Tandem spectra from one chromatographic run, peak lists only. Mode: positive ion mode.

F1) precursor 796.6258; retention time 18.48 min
128.056 53
151.147 511
184.070 425
243.212 652
248.236 144
260.237 999
277.221 254
295.226 92
313.272 322
321.313 179
335.181 435
354.259 72
356.352 322
435.248 264
467.376 306
778.540 165

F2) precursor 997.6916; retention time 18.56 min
117.070 73
247.126 278
277.224 91
291.193 253
325.173 260
349.197 150
354.221 289
553.282 55
640.403 141
662.426 167
685.457 473
997.691 999

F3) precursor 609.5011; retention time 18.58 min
123.082 153
141.127 184
153.122 105
173.136 146
183.135 287
197.079 208
201.111 54
223.166 357
279.231 197
283.167 399
290.211 262
313.271 171
327.121 258
331.186 999
353.233 225
486.427 115
550.254 216

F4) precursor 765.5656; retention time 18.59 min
103.095 272
113.098 63
167.140 68
184.067 51
195.078 130
199.148 274
236.150 423
337.138 62
475.404 25
482.379 172
483.384 73
500.392 591
501.397 520
526.411 59
555.394 38
747.533 47
765.567 999

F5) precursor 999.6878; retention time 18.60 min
456.355 195
507.364 34
687.462 133
701.431 99
999.684 999

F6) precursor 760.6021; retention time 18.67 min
137.131 148
147.065 71
176.152 59
184.075 357
209.155 229
245.222 261
251.142 278
285.224 65
355.061 217
375.281 107
391.280 123
419.312 88
420.345 124
457.226 188
512.408 53
673.536 999
686.571 222
760.592 138

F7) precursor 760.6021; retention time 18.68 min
113.059 71
149.046 44
184.072 210
185.133 71
197.187 143
201.163 107
253.096 62
261.123 76
281.051 266
282.051 151
345.245 44
355.074 90
357.234 350
417.309 31
419.311 93
457.226 94
504.378 45
590.514 37
673.532 999
686.567 233
725.526 82

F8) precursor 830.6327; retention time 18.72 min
123.086 111
124.044 100
312.249 166
330.262 110
461.419 32
480.400 167
498.418 67
571.408 63
650.570 999
668.589 139

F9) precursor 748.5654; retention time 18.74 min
135.078 135
147.040 143
195.097 116
276.200 67
318.179 134
320.217 95
320.254 17
492.255 47
562.340 25
748.565 999

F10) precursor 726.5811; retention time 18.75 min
137.120 141
161.134 130
165.090 103
199.107 258
200.114 130
203.104 123
217.124 248
262.252 999
280.260 106
287.242 61
307.258 82
372.260 114
428.285 97
490.369 81
550.483 35
673.532 29

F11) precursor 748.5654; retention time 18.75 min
131.086 68
147.040 108
158.103 108
246.154 44
318.179 121
320.192 54
503.275 123
543.156 49
730.373 54
748.559 999

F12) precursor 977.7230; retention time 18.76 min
226.109 230
239.068 163
245.152 237
353.226 69
607.427 84
841.606 53
941.536 134
977.722 999

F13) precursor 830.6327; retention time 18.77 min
115.075 86
137.134 165
151.078 188
158.116 295
184.076 167
186.109 144
241.195 123
244.211 280
294.239 87
330.261 148
498.410 575
609.294 40
650.568 999
728.562 101
802.382 227

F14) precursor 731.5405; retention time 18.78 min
107.085 172
109.101 221
123.040 246
280.086 51
335.179 340
511.382 73
619.458 177
731.542 999

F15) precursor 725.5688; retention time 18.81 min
119.084 478
120.966 613
123.115 184
151.115 120
165.090 769
185.096 262
187.147 153
199.110 999
203.109 360
215.177 339
217.119 205
257.248 391
297.152 289
349.252 122
411.251 233
423.242 223
441.264 131
497.358 90
555.480 253
563.461 270
689.561 140
725.565 865

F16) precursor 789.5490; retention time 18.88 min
107.049 48
115.038 118
173.137 37
175.148 79
181.040 41
203.047 38
207.100 84
240.238 80
262.252 198
281.266 86
313.272 146
329.175 28
338.277 178
345.203 155
511.320 237
514.221 17
519.292 260
591.544 31
591.574 30
609.560 108
789.547 999

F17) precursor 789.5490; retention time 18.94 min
109.100 191
122.106 174
233.224 121
245.224 244
262.252 878
263.256 678
280.265 999
281.265 170
294.286 188
298.275 424
299.278 351
327.194 167
328.322 109
337.272 164
400.339 110
509.340 104
511.337 112
519.291 456
590.548 116
608.559 246
609.563 949
789.543 735

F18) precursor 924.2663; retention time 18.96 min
109.101 76
145.048 332
147.065 175
176.148 90
181.128 50
186.122 53
221.090 52
223.063 90
239.241 105
266.996 491
281.053 403
291.193 311
297.075 130
341.017 444
355.071 999
371.097 172
429.081 204
476.304 86
495.266 204
649.631 62

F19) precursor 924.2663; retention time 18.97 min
109.101 236
111.115 210
136.121 116
223.063 197
257.254 44
266.993 314
279.231 151
281.051 395
341.016 888
355.070 999
400.982 72
415.032 109
429.091 291
429.346 72
445.118 80
513.323 213
695.447 87

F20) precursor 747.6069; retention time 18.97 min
154.120 233
197.085 118
251.202 128
331.294 73
359.287 107
685.590 121
705.585 39
747.607 999

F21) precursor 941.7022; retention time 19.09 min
121.099 176
137.131 280
522.386 69
685.464 189
941.694 999

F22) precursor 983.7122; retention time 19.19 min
255.937 111
277.216 46
353.188 106
357.071 144
499.335 43
658.501 57
659.386 18
685.470 79
983.712 999

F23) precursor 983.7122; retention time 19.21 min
107.049 103
143.084 165
212.095 62
295.219 24
336.256 41
373.181 75
407.237 88
489.229 59
505.108 37
507.363 179
533.395 41
685.454 114
797.561 144
915.599 190
983.702 999

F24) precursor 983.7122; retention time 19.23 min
164.043 124
295.224 75
335.212 62
338.268 41
349.197 115
367.255 60
525.354 116
650.512 98
780.552 43
983.713 999

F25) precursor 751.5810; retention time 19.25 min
109.026 228
137.062 261
157.047 155
165.090 999
167.141 331
179.106 130
199.114 179
203.050 192
205.123 123
207.116 199
231.171 209
249.157 96
271.169 134
277.177 150
308.291 104
329.137 192
353.227 160
457.189 102
465.368 260
497.307 268
523.334 217
751.577 178

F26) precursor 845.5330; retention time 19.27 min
192.006 62
463.268 203
497.307 99
649.472 75
777.543 999

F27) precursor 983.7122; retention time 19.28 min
105.069 312
174.051 222
175.147 97
229.108 77
285.183 191
325.129 27
333.252 131
351.254 142
447.343 108
554.259 104
627.373 93
632.498 45
671.481 364
685.464 93
689.515 122
711.410 55
855.643 38
983.711 999

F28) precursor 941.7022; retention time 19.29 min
263.127 60
335.213 188
335.259 174
495.335 67
519.356 111
589.297 108
659.369 217
685.445 54
811.603 143
941.701 999

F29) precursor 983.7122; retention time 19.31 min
185.116 28
245.118 236
276.168 33
281.041 107
281.250 76
457.234 101
636.525 167
685.455 163
819.591 155
881.652 236
929.735 105
937.710 140
983.703 999

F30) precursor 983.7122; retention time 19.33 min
135.117 291
153.126 214
239.159 143
261.128 143
277.212 118
335.230 88
355.152 190
369.192 314
385.171 36
472.206 182
554.291 119
622.551 350
635.531 184
649.490 321
671.487 53
685.473 124
705.217 77
756.561 242
821.543 61
882.657 80
983.706 999

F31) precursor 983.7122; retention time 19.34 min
189.128 51
198.148 215
233.147 71
277.218 141
278.152 192
367.202 135
685.463 178
857.622 108
983.714 999

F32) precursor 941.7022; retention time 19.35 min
123.044 84
171.118 91
177.163 89
295.227 140
314.275 139
332.272 56
335.217 105
351.212 41
613.484 123
641.392 60
659.369 134
685.464 135
770.611 45
779.534 30
837.653 67
941.703 999

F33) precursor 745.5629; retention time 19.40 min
110.101 239
125.132 119
138.134 116
147.045 138
195.003 72
271.118 137
315.159 138
335.179 193
335.953 71
397.368 108
463.345 61
467.313 154
515.307 85
549.548 260
629.462 46
701.615 126
745.556 999

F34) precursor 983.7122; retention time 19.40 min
121.103 217
137.135 246
252.238 227
349.197 55
431.080 107
452.363 177
591.246 167
616.519 84
617.506 90
631.487 343
671.480 423
869.641 66
983.709 999

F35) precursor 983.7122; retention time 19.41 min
117.052 41
117.067 32
137.131 150
277.216 83
281.262 40
295.236 103
313.179 75
319.120 96
335.222 178
386.228 37
411.324 60
613.475 50
657.506 46
671.488 54
685.464 25
876.721 157
932.105 51
983.711 999

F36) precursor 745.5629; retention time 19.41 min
109.101 177
152.028 39
170.057 112
195.003 122
251.120 161
255.214 48
265.273 63
283.286 176
295.153 83
335.185 156
337.157 151
351.242 172
449.212 166
481.362 99
546.489 143
550.522 58
657.538 92
701.605 185
745.553 999

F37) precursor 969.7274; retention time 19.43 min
121.099 166
309.129 311
391.240 186
489.320 231
616.338 232
629.436 176
657.501 289
969.732 999

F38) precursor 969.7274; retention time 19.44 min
193.160 38
207.100 184
315.090 121
366.189 50
459.313 94
644.451 38
657.497 134
685.491 59
687.465 171
969.727 999

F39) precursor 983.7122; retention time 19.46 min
269.002 72
282.051 339
283.051 165
331.185 149
335.217 296
355.283 158
488.341 40
490.354 97
583.473 71
589.448 205
633.441 186
835.523 123
915.600 45
966.759 64
983.712 999

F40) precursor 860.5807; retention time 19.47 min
123.116 104
163.109 45
283.149 49
307.122 31
398.307 39
492.278 152
504.285 25
551.430 178
792.594 999
794.031 60

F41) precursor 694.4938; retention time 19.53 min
439.206 104
495.264 999
551.328 492
551.365 42
607.385 109

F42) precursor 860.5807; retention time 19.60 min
125.096 151
135.002 115
210.110 257
322.242 155
398.301 92
413.083 71
419.304 135
471.380 35
504.301 86
564.389 158
680.611 155
792.594 999
860.578 80

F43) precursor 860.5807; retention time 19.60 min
198.183 113
241.195 90
253.135 42
409.347 92
575.498 32
680.605 25
780.557 25
792.594 999

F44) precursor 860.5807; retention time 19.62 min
123.113 194
147.116 94
161.134 107
417.365 130
679.602 205
680.621 77
792.595 999

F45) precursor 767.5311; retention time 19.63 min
195.018 50
201.109 116
245.136 138
256.141 47
282.277 136
375.241 45
383.163 72
451.229 224
466.506 95
511.328 165
651.435 141
705.584 87
767.529 999

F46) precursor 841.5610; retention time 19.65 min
167.144 298
178.149 188
184.076 192
193.159 360
224.175 146
260.209 232
263.241 111
276.234 312
294.209 273
294.245 418
295.242 300
423.271 999
440.404 39
441.278 876
613.441 86
841.563 919

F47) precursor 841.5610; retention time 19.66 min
127.072 69
136.121 189
137.098 219
157.100 195
175.135 60
205.041 90
259.204 255
276.229 526
278.220 138
295.238 297
423.270 598
441.278 999
469.365 133
511.289 108
543.294 71
643.606 55
841.563 258

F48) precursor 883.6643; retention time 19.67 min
109.101 169
117.090 100
269.155 162
319.215 155
321.239 143
335.210 22
365.250 106
463.412 152
523.358 43
571.309 84
695.474 181
883.663 999

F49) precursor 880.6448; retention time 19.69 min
107.086 45
145.102 118
201.106 42
218.155 96
239.239 64
451.192 49
597.344 60
665.509 27
700.635 29
806.621 152
880.644 999

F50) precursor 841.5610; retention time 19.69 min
167.096 142
259.206 190
276.232 350
292.126 153
349.158 152
423.271 787
426.393 47
441.279 999
441.318 178
590.506 193
611.268 51
615.497 146
643.565 268
660.576 173
661.590 179
679.602 132
841.563 736

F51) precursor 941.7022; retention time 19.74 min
141.127 175
159.115 320
239.199 179
259.149 224
277.142 135
303.189 220
335.223 359
349.216 38
495.304 235
539.400 235
611.464 91
629.470 411
685.373 220
685.464 83
941.705 999

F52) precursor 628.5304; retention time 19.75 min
109.098 235
111.005 148
137.095 489
163.110 437
165.049 46
165.091 999
181.124 283
203.104 257
217.121 800
266.999 104
281.048 126
315.192 284
337.273 352

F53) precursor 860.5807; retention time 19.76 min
111.081 29
121.103 126
195.095 407
334.231 161
411.277 153
590.463 137
792.593 999
860.571 74

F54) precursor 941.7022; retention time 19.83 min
121.099 292
135.079 183
232.095 120
239.239 132
277.137 63
277.218 108
345.274 188
391.240 114
462.245 201
471.380 119
629.470 38
659.360 178
663.473 68
685.445 169
813.565 84
869.565 69
923.543 179
941.712 999

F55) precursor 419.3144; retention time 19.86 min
139.053 135
149.022 999
419.310 116

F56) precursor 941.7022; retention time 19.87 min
157.122 72
295.117 121
335.215 75
336.224 158
355.282 42
585.250 45
685.468 106
757.562 25
805.656 59
882.534 177
923.528 92
941.703 999

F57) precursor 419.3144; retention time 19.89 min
115.054 54
123.040 121
149.025 999
157.100 94
203.094 81
294.227 160

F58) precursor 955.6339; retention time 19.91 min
145.047 207
157.122 136
173.114 278
177.130 81
240.137 144
277.212 260
278.215 143
296.229 56
335.217 169
351.254 50
369.165 169
425.249 233
478.394 39
521.407 164
589.482 148
659.361 164
673.386 108
675.436 72
793.526 35
955.632 999

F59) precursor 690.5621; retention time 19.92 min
121.100 228
148.090 297
165.090 126
184.071 158
217.123 163
225.124 100
362.237 97
502.276 80
622.542 121
690.558 999

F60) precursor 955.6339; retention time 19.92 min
113.098 163
119.084 130
153.127 62
179.140 127
183.139 181
295.222 184
351.252 163
366.109 111
445.256 112
497.268 178
508.393 148
531.329 72
554.381 53
574.492 49
657.497 261
659.351 105
673.332 83
791.608 96
853.609 49
955.627 999

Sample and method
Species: Oldenlandia diffusa
Acquired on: 6545 Q-TOF LC/MS
Study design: Herbal medicine extract of Oldenlandia diffusa (BHSSC) was prepared with 50% ethanol and profiled by LC-Q-TOF in positive ion mode. Five replicate data-dependent acquisition runs are provided with no comparison groups.
Preparation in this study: 50% ethanol extract; LC-Q-TOF (Agilent 6545), positive ion mode, data-dependent acquisition.
Extract: 50% ethanol
Material: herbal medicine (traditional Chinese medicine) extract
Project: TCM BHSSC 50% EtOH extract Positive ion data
